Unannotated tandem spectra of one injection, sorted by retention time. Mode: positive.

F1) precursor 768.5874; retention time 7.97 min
m/z интенсивность
184.0657 100
185.0739 16
372.1374 14
390.7053 18
432.6798 15
434.6876 18
534.0521 15
548.6069 19
608.5730 25
610.5641 19

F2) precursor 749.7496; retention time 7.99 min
m/z интенсивность
184.0675 100
256.8113 24
374.7317 61
376.7181 25
427.7369 34
428.7047 45
430.6971 31
432.6929 45
484.7107 23
488.6546 21

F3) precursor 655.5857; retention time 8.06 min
m/z интенсивность
337.1021 22
338.1088 5
339.2850 100
340.2883 23
341.2853 5

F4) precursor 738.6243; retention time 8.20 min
m/z интенсивность
184.0642 45
312.7833 35
361.8632 41
362.8248 39
364.8252 62
367.7813 27
420.7796 49
474.3849 43
500.3966 41
738.6261 100

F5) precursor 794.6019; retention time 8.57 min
m/z интенсивность
168.0334 11
183.0540 11
184.0651 100
225.0668 11
313.2682 35
402.8248 14
420.3020 12
450.6590 13
463.3394 14
504.6086 13

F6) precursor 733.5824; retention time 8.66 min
m/z интенсивность
95.0753 17
184.0676 100
254.8154 17
256.8141 20
304.8689 23
322.3292 21
357.8674 45
359.8674 30
360.8290 26
362.8241 30

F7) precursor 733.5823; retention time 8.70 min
m/z интенсивность
184.0643 100
195.8918 11
304.8716 16
309.8146 11
355.8738 11
357.8698 20
359.8692 19
361.8618 12
362.8224 17
470.8156 13

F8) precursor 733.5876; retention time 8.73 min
m/z интенсивность
184.0678 100
355.8719 26
357.8632 24
359.8693 34
361.8607 21
362.8255 48
465.8792 29
466.8229 23
468.8313 21
733.5836 36

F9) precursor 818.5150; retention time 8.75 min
m/z интенсивность
184.0616 21
313.2701 16
335.2569 18
340.9122 15
353.2677 19
579.2711 19
591.4947 100
592.5028 42
593.5006 17
818.5109 15

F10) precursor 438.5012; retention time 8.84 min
m/z интенсивность
97.0491 10
101.0498 9
134.0805 10
151.0988 9
167.0714 9
175.0716 8
182.0391 9
247.7748 8
272.8754 10
438.4995 100

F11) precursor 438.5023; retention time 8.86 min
m/z интенсивность
86.0897 7
106.0629 7
137.0806 6
149.0870 8
156.0233 7
198.8579 6
268.1996 6
271.1180 6
380.4475 6
438.4991 100

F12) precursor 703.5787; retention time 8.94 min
m/z интенсивность
81.0378 9
184.0665 100
185.0707 9
186.0690 13
196.8561 13
209.0123 8
256.8182 11
284.8323 8
487.0734 9
596.2389 9

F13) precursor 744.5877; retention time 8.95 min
m/z интенсивность
184.0648 100
314.7723 44
367.7806 32
369.7788 38
370.7391 38
372.7409 30
374.7299 29
420.7797 21
423.7449 23
477.7877 21

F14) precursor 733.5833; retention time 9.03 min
m/z интенсивность
184.0657 100
185.0667 13
198.8559 13
254.8190 13
304.8574 13
313.8977 12
357.8716 14
359.8635 17
415.8251 17
576.5044 26

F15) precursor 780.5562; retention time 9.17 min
m/z интенсивность
99.0294 17
124.9904 16
184.0668 100
254.8146 16
265.0444 16
292.0634 15
488.6549 23
520.2552 17
625.5314 22
725.5529 28

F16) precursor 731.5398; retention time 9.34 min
m/z интенсивность
184.0670 100
185.0760 23
249.8571 12
256.8178 24
352.9123 14
356.9138 13
357.8672 17
359.8693 31
575.4911 18
731.5334 14

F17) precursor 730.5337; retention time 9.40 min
m/z интенсивность
184.0657 100
196.8566 17
213.0722 17
251.8591 19
256.8108 17
268.8853 16
301.9018 20
357.8690 19
359.8676 30
575.4999 22

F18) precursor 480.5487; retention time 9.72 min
m/z интенсивность
95.0752 14
162.0399 16
168.0415 18
214.2405 14
256.2956 13
282.1141 13
311.1668 12
313.1794 16
338.1064 11
480.5506 100

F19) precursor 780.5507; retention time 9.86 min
m/z интенсивность
62.9858 14
129.0413 13
165.0847 14
184.0660 100
185.0646 19
254.8161 17
285.0065 18
356.0758 22
371.0999 14
430.0874 15

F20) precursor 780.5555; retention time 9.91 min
m/z интенсивность
87.8697 9
184.0657 100
256.8159 11
270.7889 8
285.2478 8
361.2771 9
372.7379 8
395.1540 8
430.6998 9
432.6839 11

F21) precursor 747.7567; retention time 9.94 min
m/z интенсивность
312.7821 19
316.7695 27
369.7738 25
372.7390 100
374.7387 26
425.7361 39
427.7362 37
428.7003 52
430.6998 45
480.7414 27

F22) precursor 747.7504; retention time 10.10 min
m/z интенсивность
369.7762 34
370.7392 34
372.7351 100
374.7307 31
427.7321 31
429.7304 30
430.6941 81
432.6966 34
480.7417 30
482.7429 32

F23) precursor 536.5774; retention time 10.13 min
m/z интенсивность
212.9953 15
256.8109 15
257.2348 17
282.2769 46
284.2930 31
325.0963 15
358.1661 16
450.4608 16
521.5792 15
536.5707 100

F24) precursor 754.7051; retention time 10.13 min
m/z интенсивность
254.8179 35
428.6938 23
430.6917 59
432.6891 100
434.6895 47
483.6974 27
485.6956 29
486.6602 32
488.6546 52
490.6511 29

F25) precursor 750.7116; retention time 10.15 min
m/z интенсивность
372.7372 39
374.7304 32
425.7371 33
427.7372 27
428.7021 38
430.6939 100
432.6907 67
434.6860 47
483.7016 34
488.6562 34

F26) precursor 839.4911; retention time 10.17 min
m/z интенсивность
104.0313 14
140.0619 16
177.7886 14
465.7081 18
467.6996 18
467.8097 14
583.2527 22
784.4337 17
823.5422 16
839.4856 100

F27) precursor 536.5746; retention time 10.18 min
m/z интенсивность
124.0763 14
138.9021 15
161.0695 14
168.0285 14
233.0297 22
251.1153 15
256.8304 14
282.2715 48
416.7281 14
536.5745 100

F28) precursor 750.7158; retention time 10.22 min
m/z интенсивность
258.8168 27
312.7782 26
372.7370 47
374.7364 40
427.7363 41
428.6961 31
429.7364 34
430.6971 100
432.6949 46
485.6900 40

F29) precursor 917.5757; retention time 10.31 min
m/z интенсивность
269.1276 28
416.9058 27
579.2582 36
580.2590 34
606.5615 27
638.2659 39
639.2833 81
639.3618 34
858.5664 28
917.5748 100

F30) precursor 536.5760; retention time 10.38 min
m/z интенсивность
149.0359 22
152.1123 9
281.0512 21
284.2893 11
299.0578 48
300.0548 10
301.0576 14
344.9747 10
418.0402 10
536.5766 100

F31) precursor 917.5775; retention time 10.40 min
m/z интенсивность
211.0399 22
503.2346 19
549.9109 20
579.2562 39
580.2699 22
639.2727 33
640.2910 32
885.5489 50
886.5638 46
917.5735 100

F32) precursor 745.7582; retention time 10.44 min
m/z интенсивность
367.7825 35
370.7394 30
372.7348 100
374.7288 52
420.7841 22
425.7401 38
427.7358 32
428.6961 43
430.6920 39
478.7418 23

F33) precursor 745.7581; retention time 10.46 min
m/z интенсивность
369.7763 57
370.7402 36
371.7756 39
372.7362 100
374.7323 47
422.7821 42
425.7451 38
427.7320 45
428.6937 38
430.6937 46

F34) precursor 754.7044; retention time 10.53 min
m/z интенсивность
254.8195 29
256.8139 29
372.7329 25
430.6939 58
432.6933 100
434.6856 45
436.6924 35
486.6569 23
488.6577 63
490.6522 51

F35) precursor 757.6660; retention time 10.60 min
m/z интенсивность
428.7068 22
430.6938 51
432.6959 21
434.6883 50
488.6519 81
490.6511 100
492.6522 30
544.6080 21
546.6108 25
548.6049 23

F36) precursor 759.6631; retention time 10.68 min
m/z интенсивность
256.8134 33
430.7016 29
432.6952 33
434.6879 34
488.6547 45
490.6504 100
544.6216 37
546.6121 34
548.6136 33
550.6008 35

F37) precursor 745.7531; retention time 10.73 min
m/z интенсивность
314.7788 48
367.7809 62
369.7772 42
370.7413 67
371.7650 46
372.7360 89
374.7339 100
425.7377 66
427.7355 58
428.6999 41

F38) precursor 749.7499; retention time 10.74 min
m/z интенсивность
371.7743 35
372.7341 84
374.7290 50
376.7292 37
427.7359 77
428.6949 45
429.7313 39
430.6934 100
432.6906 58
434.6834 33

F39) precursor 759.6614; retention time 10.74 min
m/z интенсивность
254.8149 64
256.8090 67
312.7769 42
432.6935 67
434.6867 73
488.6534 83
544.6149 49
546.6112 90
548.6110 100
550.6115 49

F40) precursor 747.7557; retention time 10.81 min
m/z интенсивность
369.7786 48
370.7395 33
372.7403 100
374.7344 58
424.7844 22
425.7422 42
427.7378 49
428.6997 53
430.6966 64
483.6983 24

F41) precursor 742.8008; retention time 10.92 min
m/z интенсивность
312.7839 33
314.7768 29
364.8171 35
367.7801 80
369.7745 100
370.7354 47
371.7744 33
372.7386 53
420.7844 25
422.7786 37

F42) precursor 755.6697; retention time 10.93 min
m/z интенсивность
372.7380 34
432.6917 71
434.6898 43
436.6808 24
485.6994 25
486.6606 43
488.6539 73
490.6533 100
492.6507 53
546.6160 33

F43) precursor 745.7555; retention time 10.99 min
m/z интенсивность
367.7794 36
369.7755 24
370.7373 40
371.7732 25
372.7364 100
374.7316 26
425.7372 42
427.7352 64
428.6988 39
430.6892 31

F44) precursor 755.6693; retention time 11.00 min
m/z интенсивность
256.8164 27
372.7394 33
374.7314 25
428.6945 24
430.6979 48
432.6942 86
434.6880 49
486.6576 36
488.6529 100
546.6197 25

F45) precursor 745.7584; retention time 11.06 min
m/z интенсивность
316.7710 63
367.7824 57
369.7767 67
370.7389 82
372.7325 100
374.7311 69
423.7405 63
425.7411 41
427.7370 42
428.6978 69

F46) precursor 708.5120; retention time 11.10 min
m/z интенсивность
89.0481 14
495.2637 45
496.2725 21
551.3311 55
551.4482 17
552.3365 30
607.3939 100
608.4014 48
663.4532 62
664.4573 42

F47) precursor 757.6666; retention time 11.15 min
m/z интенсивность
254.8154 36
256.8158 41
372.7408 31
430.6917 41
432.6936 42
434.6893 31
486.6598 30
488.6557 87
490.6502 100
546.6132 59

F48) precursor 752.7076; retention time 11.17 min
m/z интенсивность
256.8136 32
374.7326 32
376.7275 39
428.6964 53
430.6928 93
432.6926 100
434.6892 33
485.6895 37
486.6563 65
488.6538 62

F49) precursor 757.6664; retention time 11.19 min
m/z интенсивность
254.8196 20
430.6956 50
432.6922 54
434.6909 33
436.6888 19
486.6526 27
488.6514 100
490.6540 73
546.6102 38
548.6038 34

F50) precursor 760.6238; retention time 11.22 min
m/z интенсивность
254.8191 38
256.8150 49
428.6984 70
430.6924 71
432.6896 70
434.6869 86
488.6518 58
546.6160 92
548.6137 100
550.6101 44

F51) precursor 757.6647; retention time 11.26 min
m/z интенсивность
254.8179 27
256.8148 40
258.8093 25
374.7285 35
430.6949 63
432.6910 46
434.6853 33
488.6530 56
490.6514 100
546.6126 47

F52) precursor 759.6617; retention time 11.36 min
m/z интенсивность
256.8198 44
430.6962 32
432.6932 34
434.6940 48
488.6569 68
490.6525 100
492.6522 69
494.6501 29
546.6171 57
548.6127 48

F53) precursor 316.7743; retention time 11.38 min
m/z интенсивность
80.9305 90
82.9480 79
111.0677 82
141.8775 100
168.0317 90
194.0825 91
202.0898 97
231.1146 83
262.1180 86
303.9201 77

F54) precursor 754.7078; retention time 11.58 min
m/z интенсивность
374.7347 29
428.6980 24
430.6937 50
432.6896 100
434.6904 51
486.6568 51
487.6967 28
488.6545 62
490.6552 94
492.6525 26

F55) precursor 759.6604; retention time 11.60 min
m/z интенсивность
256.8179 40
374.7287 46
428.6952 41
430.6960 45
432.6908 74
434.6882 40
488.6549 82
490.6527 100
546.6106 40
548.6125 56

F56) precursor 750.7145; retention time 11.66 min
m/z интенсивность
372.7357 45
374.7375 80
427.7404 38
428.6997 64
430.6980 81
432.6934 100
434.6880 47
483.6990 30
485.6949 38
488.6541 50

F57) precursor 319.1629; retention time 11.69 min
m/z интенсивность
93.0543 17
124.0740 14
172.0752 14
213.1069 23
215.0996 15
236.0966 19
238.1089 13
239.1303 18
290.1639 16
319.1628 100

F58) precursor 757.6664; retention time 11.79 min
m/z интенсивность
254.8179 38
370.7377 32
372.7394 25
432.6935 72
486.6585 29
488.6552 59
490.6517 100
492.6502 52
546.6171 30
548.6102 46

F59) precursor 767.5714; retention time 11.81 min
m/z интенсивность
488.6589 43
546.6139 35
548.6115 35
550.6115 63
552.6058 89
604.5707 34
606.5656 100
608.5640 57
610.5581 35
662.5303 58

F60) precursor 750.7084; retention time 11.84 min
m/z интенсивность
372.7352 47
374.7353 46
427.7362 35
429.7280 29
430.6947 100
432.6893 97
434.6871 23
485.6905 33
486.6589 30
488.6527 48

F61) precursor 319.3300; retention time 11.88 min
m/z интенсивность
213.2173 16
214.2236 17
232.2357 16
237.2236 17
238.2415 18
240.9738 16
261.2624 20
278.2772 36
288.3158 19
319.3293 100

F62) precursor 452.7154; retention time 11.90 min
m/z интенсивность
102.1365 15
145.0519 11
163.0694 10
200.2248 10
223.9857 10
308.9814 10
355.3844 10
369.8516 12
395.3663 10
452.7159 100

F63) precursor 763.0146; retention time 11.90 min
m/z интенсивность
254.9473 47
256.9490 40
314.9387 40
430.9181 51
490.8966 36
492.9005 71
494.9030 30
546.8978 32
548.8907 100
550.8961 85

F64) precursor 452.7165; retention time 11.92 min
m/z интенсивность
80.9732 7
112.1355 10
168.1105 8
180.1876 7
199.2443 8
207.1294 7
325.1649 8
424.0633 10
443.1622 7
452.7159 100

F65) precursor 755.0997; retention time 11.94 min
m/z интенсивность
428.9236 22
430.9182 61
432.9147 86
434.9175 53
486.9120 48
487.9434 20
488.9082 100
490.9050 59
492.9024 23
544.8975 33

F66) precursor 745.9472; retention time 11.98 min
m/z интенсивность
314.8565 39
367.8725 30
369.8734 67
370.8332 44
371.8632 33
372.8321 100
374.8316 71
422.8871 34
425.8487 66
427.8458 32

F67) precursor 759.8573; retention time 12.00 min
m/z интенсивность
254.8823 26
256.8819 35
430.8078 47
432.8040 33
488.7805 50
490.7795 100
492.7779 43
494.7714 34
546.7545 46
548.7542 59

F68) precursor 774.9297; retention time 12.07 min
m/z интенсивность
254.9496 100
256.9483 61
258.9438 72
372.9280 60
374.9250 44
430.9174 60
432.9174 40
488.9080 63
490.9098 36
506.8993 32

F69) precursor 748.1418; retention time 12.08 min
m/z интенсивность
258.9482 52
314.9412 49
370.9330 63
372.9287 99
374.9274 96
376.9281 58
425.9571 45
427.9613 64
428.9200 65
430.9192 100

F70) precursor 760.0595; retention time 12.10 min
m/z интенсивность
430.9195 37
432.9148 51
436.9216 29
486.9224 20
488.9111 31
490.9065 100
492.9052 59
544.8997 34
546.8998 40
548.8943 34

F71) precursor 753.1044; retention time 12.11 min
m/z интенсивность
376.9260 42
427.9618 25
428.9229 25
430.9202 79
432.9214 100
434.9185 27
485.9546 24
486.9112 30
488.9096 40
490.9094 25

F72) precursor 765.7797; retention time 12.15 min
m/z интенсивность
254.8873 72
256.8852 54
430.8099 100
486.7833 57
488.7800 70
490.7859 81
546.7552 57
548.7526 84
550.7526 68
552.7577 59

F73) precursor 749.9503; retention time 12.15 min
m/z интенсивность
370.8380 36
372.8344 43
374.8355 63
376.8261 26
425.8524 24
427.8466 45
428.8125 47
430.8078 100
432.8023 48
488.7827 24

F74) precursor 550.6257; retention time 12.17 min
m/z интенсивность
80.9357 8
156.1227 8
196.8562 7
254.0410 7
256.8083 7
284.2921 8
285.1239 9
325.3229 9
435.2270 7
550.6287 100

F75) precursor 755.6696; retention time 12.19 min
m/z интенсивность
254.8180 28
256.8159 45
372.7401 30
430.6938 57
432.6915 79
434.6852 63
485.6989 29
486.6591 27
488.6523 100
490.6520 93

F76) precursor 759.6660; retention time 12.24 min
m/z интенсивность
254.8215 40
428.6994 25
430.6987 46
432.6915 47
486.6603 33
490.6524 100
492.6536 52
546.6138 96
548.6144 35
550.6078 32

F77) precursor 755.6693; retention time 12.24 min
m/z интенсивность
256.8201 36
258.8106 45
428.6989 31
430.6925 39
432.6946 100
434.6866 63
486.6541 48
488.6553 94
490.6519 99
546.6108 37

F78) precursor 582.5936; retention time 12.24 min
m/z интенсивность
162.9904 19
176.0647 17
281.2903 84
282.2755 100
283.2799 30
294.1841 20
299.3028 74
309.0107 18
341.2024 17
429.2881 19

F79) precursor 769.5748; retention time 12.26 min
m/z интенсивность
256.8159 100
430.6971 97
432.6878 66
546.6066 42
548.6151 72
552.6040 42
606.5717 59
608.5692 46
610.5610 83
664.5223 44

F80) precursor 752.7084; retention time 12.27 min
m/z интенсивность
374.7334 34
428.7001 24
430.6969 69
432.6915 100
434.6903 39
483.6987 22
485.6987 25
486.6578 27
488.6562 61
490.6530 26

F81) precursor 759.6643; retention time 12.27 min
m/z интенсивность
254.8199 31
256.8151 29
374.7318 31
428.6967 28
432.6954 32
434.6872 31
488.6565 89
490.6515 100
546.6101 81
548.6117 79

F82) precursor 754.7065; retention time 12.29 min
m/z интенсивность
256.8130 28
370.7373 32
374.7354 53
430.6996 58
432.6925 100
434.6906 47
436.6871 23
486.6612 37
488.6555 94
490.6512 60

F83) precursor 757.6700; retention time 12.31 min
m/z интенсивность
254.8181 40
256.8148 38
258.8110 34
432.6928 41
434.6929 31
488.6529 93
490.6501 100
492.6514 65
546.6087 42
548.6102 45

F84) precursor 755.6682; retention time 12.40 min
m/z интенсивность
256.8178 29
428.6948 23
430.6988 36
432.6929 66
434.6898 70
488.6565 100
489.6802 23
490.6531 95
492.6503 41
544.6150 31

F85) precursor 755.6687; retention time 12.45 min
m/z интенсивность
254.8199 34
256.8168 20
374.7334 22
430.6925 34
432.6882 26
434.6911 22
485.6934 21
486.6520 23
488.6553 100
490.6531 56

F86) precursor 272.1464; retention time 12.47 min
m/z интенсивность
83.0473 14
98.9028 14
107.0529 13
131.0498 14
148.0773 53
172.0754 15
173.0701 13
230.1053 13
230.1337 100
231.1185 13

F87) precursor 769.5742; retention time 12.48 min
m/z интенсивность
196.8578 49
254.8172 100
258.8142 50
372.7361 53
430.6959 59
486.6533 46
490.6564 68
548.6160 57
550.6093 45
608.5673 51

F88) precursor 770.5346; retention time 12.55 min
m/z интенсивность
254.8183 84
256.8170 80
258.8124 53
372.7351 100
374.7351 42
428.7005 52
430.6935 68
432.6898 78
548.6068 43
552.6069 44

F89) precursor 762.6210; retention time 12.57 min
m/z интенсивность
314.7797 43
374.7317 36
430.6949 47
432.6904 62
436.6923 44
488.6511 38
490.6505 100
546.6166 51
548.6102 96
550.6053 72

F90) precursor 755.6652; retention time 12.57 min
m/z интенсивность
256.8143 31
372.7349 19
428.6998 21
430.6938 34
432.6893 73
434.6890 23
486.6563 50
488.6523 86
490.6501 100
546.6116 24

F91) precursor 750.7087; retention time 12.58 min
m/z интенсивность
256.8136 28
372.7370 32
374.7291 30
428.7032 40
430.6955 100
432.6928 65
434.6927 31
483.6971 24
485.6988 40
488.6519 33

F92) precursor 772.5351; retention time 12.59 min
m/z интенсивность
254.8181 36
256.8159 55
258.8108 51
314.7740 62
372.7386 42
374.7338 34
430.6919 100
432.6926 43
490.6516 42
550.6057 39

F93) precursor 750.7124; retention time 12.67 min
m/z интенсивность
374.7352 28
428.6964 31
430.6941 100
432.6918 55
485.6931 22
486.6546 29
488.6555 34
709.3785 28
710.3839 36
711.3761 23

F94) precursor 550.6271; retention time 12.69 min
m/z интенсивность
147.0009 11
182.0605 12
197.0744 14
198.8560 13
233.0187 11
254.0504 11
256.8134 10
298.3398 11
309.9407 11
550.6265 100

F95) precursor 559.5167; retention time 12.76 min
m/z интенсивность
89.0609 12
112.0689 11
138.8973 19
196.8584 12
201.0165 13
256.8121 12
313.1369 11
469.3068 11
533.2758 12
559.5189 100

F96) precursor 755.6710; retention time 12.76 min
m/z интенсивность
254.8179 33
256.8125 70
376.7335 35
428.6949 33
430.6908 57
432.6933 72
434.6889 66
486.6529 45
488.6558 100
546.6079 38

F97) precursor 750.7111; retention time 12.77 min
m/z интенсивность
254.8189 32
372.7336 35
374.7289 53
376.7279 36
428.6938 37
430.6938 100
432.6904 92
434.6897 38
483.6978 31
488.6581 35

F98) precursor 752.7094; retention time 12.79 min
m/z интенсивность
254.8205 32
256.8120 41
374.7359 44
428.6953 59
430.6953 83
432.6933 100
434.6920 49
483.7047 32
486.6561 72
488.6585 66

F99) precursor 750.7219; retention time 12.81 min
m/z интенсивность
316.7723 26
372.7314 27
374.7337 54
428.6953 54
429.7336 25
430.6960 100
432.6949 75
434.6925 28
485.6989 29
488.6523 58

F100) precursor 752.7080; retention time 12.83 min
m/z интенсивность
256.8115 29
372.7359 33
374.7347 31
376.7293 39
428.6996 31
430.6952 89
432.6941 100
434.6909 57
485.6958 28
488.6541 62

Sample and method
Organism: Porites
MS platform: maXis
Study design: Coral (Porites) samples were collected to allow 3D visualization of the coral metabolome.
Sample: material: coral tissue
Study: 3D Coral Metabolomics
Accession: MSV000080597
